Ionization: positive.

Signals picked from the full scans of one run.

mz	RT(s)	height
102.095	241	5.1e0
126.951	241	3.0e0
353.058	242	2.1e1
110.019	242	1.5e1
115.967	242	1.0e1
182.985	242	9.1e0
432.293	243	2.8e1
159.966	243	6.1e0
100.509	244	9.1e0
183.002	244	5.1e0
581.165	245	1.5e1
481.991	245	1.1e1
113.969	246	3.4e1
612.168	246	2.3e1
186.966	247	2.3e1
431.109	247	3.6e1
151.044	247	1.9e1
169.984	247	1.0e1
130.016	247	7.1e0
141.963	248	2.9e1
154.997	248	1.0e1
128.952	248	2.9e1
159.108	248	1.9e1
158.006	248	1.2e1
659.100	249	1.5e1
691.654	249	4.1e0
1151.299	249	2.2e1
900.649	249	1.6e1
141.959	250	2.1e1
102.092	250	8.1e0
665.096	250	2.7e1
1184.241	250	2.5e1
618.568	250	1.6e1
145.926	251	8.1e0
181.055	251	3.3e1
110.021	252	8.1e0
112.019	252	1.1e1
609.145	253	3.6e0
143.954	254	6.7e0
114.973	254	8.4e0
111.520	256	4.1e0
111.019	256	2.9e1
101.058	256	3.0e0
946.161	257	1.2e1
523.249	257	2.0e0
596.718	257	3.2e1
594.154	257	1.6e1
126.959	259	3.0e0
141.963	259	3.3e1
112.017	260	1.3e1
111.020	261	3.6e1
815.226	261	3.0e1
100.510	261	7.1e0
130.012	261	6.3e0
115.968	261	1.0e1
137.994	261	4.0e0
609.289	262	5.1e0
125.970	262	4.1e0
113.013	262	2.0e0
597.186	263	2.9e1
102.096	263	7.1e0
452.222	263	7.1e0
337.065	263	2.1e1
376.089	263	9.1e0
840.122	264	2.8e1
664.085	264	1.9e1
802.208	264	1.6e1
110.019	264	1.1e1
841.131	265	2.9e1
626.778	265	2.1e1
663.133	265	1.6e1
1573.404	265	9.1e0
1305.275	265	1.8e1
559.060	266	2.1e1
421.057	266	1.1e1
100.504	266	4.1e0
112.958	266	8.1e0
139.980	267	4.1e0
578.178	268	8.1e0
126.958	268	5.1e0
579.170	268	2.4e1
186.962	269	3.0e1
596.180	269	2.5e1
737.098	269	2.4e1
115.966	269	1.2e1
112.958	269	8.1e0
184.984	269	5.1e0
737.414	270	1.5e1
159.970	270	1.1e1
577.147	271	1.7e1
801.233	271	1.5e1
111.021	271	3.7e1
593.174	271	1.6e1
100.511	272	1.1e1
129.967	273	3.0e0
186.958	273	2.6e1
102.014	273	6.1e0
111.521	274	7.1e0
165.063	274	4.1e0
114.972	274	9.3e0
147.048	274	4.1e0
787.236	276	3.2e1
480.271	276	3.0e0
111.990	276	1.5e1
580.169	276	4.1e0
100.514	277	8.1e0
171.998	277	7.1e0
117.934	278	7.1e0
110.020	279	1.5e1
139.998	279	9.5e0
597.184	279	6.1e0
543.180	279	2.5e1
184.984	279	8.2e0
241.890	279	5.1e0
577.159	280	3.0e1
544.200	280	8.4e0
609.191	280	2.4e1
788.222	280	1.9e1
140.966	281	4.1e0
177.050	281	3.0e0
141.964	281	3.7e1
115.969	281	7.1e0
156.964	281	6.1e0
102.094	282	6.1e0
177.050	284	3.0e0
186.962	284	3.6e1
831.253	284	2.2e1
154.991	285	1.2e1
171.161	285	4.1e0
100.511	285	1.2e1
597.163	286	4.7e0
182.982	286	9.1e0
112.020	288	2.1e1
169.978	289	9.2e0
115.967	289	1.1e1
143.039	290	4.1e0
565.144	290	5.1e0
679.103	291	2.8e1
114.974	291	1.4e1
795.134	291	3.6e1
147.046	291	2.9e1
799.199	291	1.5e1
797.247	291	5.1e0
827.145	292	2.0e1
812.678	292	1.7e1
648.098	293	2.7e1
770.697	293	1.8e1
413.075	293	2.0e1
785.220	293	1.8e1
414.069	293	1.3e1
102.093	294	5.1e0
186.966	295	2.8e1
115.966	295	9.5e0
677.209	297	3.0e1
741.225	297	2.5e1
169.980	297	1.1e1
159.958	297	8.1e0
580.187	298	3.4e1
141.961	299	3.3e1
495.149	299	1.0e1
594.281	299	1.9e1
140.995	299	4.1e0
110.021	300	1.3e1
209.157	300	4.1e0
671.207	301	3.5e1
189.094	301	1.9e1
145.932	301	1.4e1
207.106	301	1.3e1
100.513	301	8.8e0
701.187	302	2.1e1
733.145	302	1.5e1
741.197	302	9.9e0
143.967	303	1.0e1
130.005	303	9.1e0
117.967	303	5.2e0
186.958	305	3.0e1
139.023	305	5.1e0
289.089	306	4.1e0
351.080	306	2.1e1
401.163	306	7.1e0
131.976	306	3.0e0
124.958	307	3.0e0
115.969	308	1.5e1
184.989	308	8.1e0
130.013	308	1.0e1
186.962	309	3.6e1
143.957	309	1.0e1
776.222	309	3.0e0
799.172	310	2.6e1
800.218	310	1.1e1
477.292	312	1.3e1
102.014	313	5.1e0
117.942	314	9.1e0
778.251	314	8.1e0
141.966	314	3.8e1
110.020	315	1.4e1
112.018	315	1.8e1
100.512	315	9.1e0
158.010	316	1.6e1
831.209	316	7.1e0
